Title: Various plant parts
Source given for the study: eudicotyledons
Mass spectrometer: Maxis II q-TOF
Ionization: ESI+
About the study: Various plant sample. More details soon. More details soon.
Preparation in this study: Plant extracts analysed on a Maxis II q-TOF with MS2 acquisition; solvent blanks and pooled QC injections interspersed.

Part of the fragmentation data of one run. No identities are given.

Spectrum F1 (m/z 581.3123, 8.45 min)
- abundant (above 30% of base peak): 267.1742, 295.1676, 313.1796
- less abundant (10-30%): 109.0670, 109.1010, 135.1170, 139.1102, 159.0788, 199.1097, 207.1177, 211.1113, 213.1259, 215.1091, 251.1449, 277.1565, 283.1737, 285.1825, 314.1793, 331.1887
- low abundance (below 10%): 95.0838, 123.0775, 125.0981, 145.0614, 145.1053, 155.0899, 171.0818, 173.1292, 175.0793, 187.1126, 195.1187, 216.1116, 225.1285, 237.1198, 249.1556, 337.1761, 369.3089

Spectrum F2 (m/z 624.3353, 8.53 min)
- abundant (above 30% of base peak): 267.1703, 295.1684, 357.1854
- less abundant (10-30%): 207.1215, 253.1226, 277.1571, 296.1733, 313.1850, 329.1893, 339.1733, 356.1942
- low abundance (below 10%): 97.1009, 109.1036, 119.0504, 121.1000, 123.0847, 131.0864, 143.0928, 145.0623, 147.1128, 161.0949, 175.1106, 179.0942, 183.1152, 185.1278, 195.1183, 220.1349, 225.1241, 237.1624, 239.1761, 249.1632, 271.1513, 285.1794, 358.1935, 427.3628, 607.3032

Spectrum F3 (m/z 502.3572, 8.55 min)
- abundant (above 30% of base peak): 453.3370, 485.3549, 502.3610
- less abundant (10-30%): 109.0998, 121.1011, 123.1179, 133.1030, 135.1166, 159.1162, 165.1279, 347.2213, 451.3274, 467.3463, 468.3527, 483.3419, 484.3385, 484.4105, 486.3354
- low abundance (below 10%): 107.0836, 109.0628, 119.0883, 139.0772, 147.1165, 149.1308, 189.1602, 193.1184, 261.1424, 327.2292, 433.3181, 449.3382, 454.3417, 466.3355, 468.3139, 469.3183, 483.3840, 487.3349

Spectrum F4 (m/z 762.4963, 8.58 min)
- abundant (above 30% of base peak): 79.0527, 81.0708, 107.0853, 109.1005, 111.0801, 121.1004, 137.0950, 139.1089, 147.0801, 147.1151, 159.1086, 165.0900, 173.0993, 175.1109, 189.1149, 229.1445, 241.1438, 259.2045, 267.1629, 275.2033, 277.2162, 351.2475, 762.5016
- less abundant (10-30%): 93.0737, 95.0868, 125.0978, 135.1196, 149.1319, 151.1181, 173.0910, 177.1277, 183.1058, 191.1080, 227.1285, 245.1892, 531.4146

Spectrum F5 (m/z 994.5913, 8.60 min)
- abundant (above 30% of base peak): 313.1800
- less abundant (10-30%): 295.1687, 314.1828
- low abundance (below 10%): 267.1735, 277.1539, 473.3597, 489.2824

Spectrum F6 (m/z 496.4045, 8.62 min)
- abundant (above 30% of base peak): 388.3293, 426.3445, 429.3328, 447.3452
- less abundant (10-30%): 107.0872, 123.1132, 149.1295, 161.1354, 220.2165, 313.1705, 342.2513, 389.3318, 398.3467, 403.3224, 408.3300, 427.3438, 430.3419, 437.3354, 448.3513, 460.3703
- low abundance (below 10%): 95.0847, 110.1016, 146.1071, 150.1348, 163.1451, 165.1237, 176.1511, 191.1794, 285.2149, 364.2782, 397.3079, 399.3600, 407.3190, 414.3419, 425.3434, 461.3769

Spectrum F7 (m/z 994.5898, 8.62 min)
- abundant (above 30% of base peak): 313.1793
- less abundant (10-30%): 295.1688, 314.1813
- low abundance (below 10%): 267.1745, 277.1544, 489.2841

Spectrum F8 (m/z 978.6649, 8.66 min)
- abundant (above 30% of base peak): 313.1796
- less abundant (10-30%): 295.1684, 314.1830, 439.3551, 455.3519, 489.2858
- low abundance (below 10%): 267.1717, 277.1549, 280.1774, 473.3608, 506.3132

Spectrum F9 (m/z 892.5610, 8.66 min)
- abundant (above 30% of base peak): 93.0700, 95.0855, 109.1008, 119.0871, 121.1019, 133.1026, 163.1100, 189.1256, 207.1201, 227.1225, 229.1438, 241.1472, 243.2103, 257.1681, 259.2071, 261.2175, 269.1750, 273.1887, 277.2206, 335.2584, 337.2772, 349.2276, 351.2516, 627.4561, 892.5614, 892.5712
- less abundant (10-30%): 105.0702, 123.1188, 137.1281, 159.1173, 161.1299, 167.1022, 395.2462, 435.2867, 489.3624, 505.3527

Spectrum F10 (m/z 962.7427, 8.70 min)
- abundant (above 30% of base peak): 439.3568, 455.3513
- less abundant (10-30%): 295.1686, 313.1781, 421.3454, 440.3594, 473.3592
- low abundance (below 10%): 109.0997, 175.1467, 314.1798, 437.3375, 456.3545, 457.3638, 474.3641, 489.2812, 490.3900

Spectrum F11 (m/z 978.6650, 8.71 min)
- abundant (above 30% of base peak): 313.1792
- less abundant (10-30%): 295.1687, 439.3563, 455.3512, 489.2861
- low abundance (below 10%): 267.1754, 277.1580, 314.1841, 440.3564, 473.3612, 506.3125

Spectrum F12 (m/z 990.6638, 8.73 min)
- abundant (above 30% of base peak): 313.1800
- less abundant (10-30%): 295.1703, 314.1828, 501.2857
- low abundance (below 10%): 267.1734, 395.2198, 439.3526, 455.3508
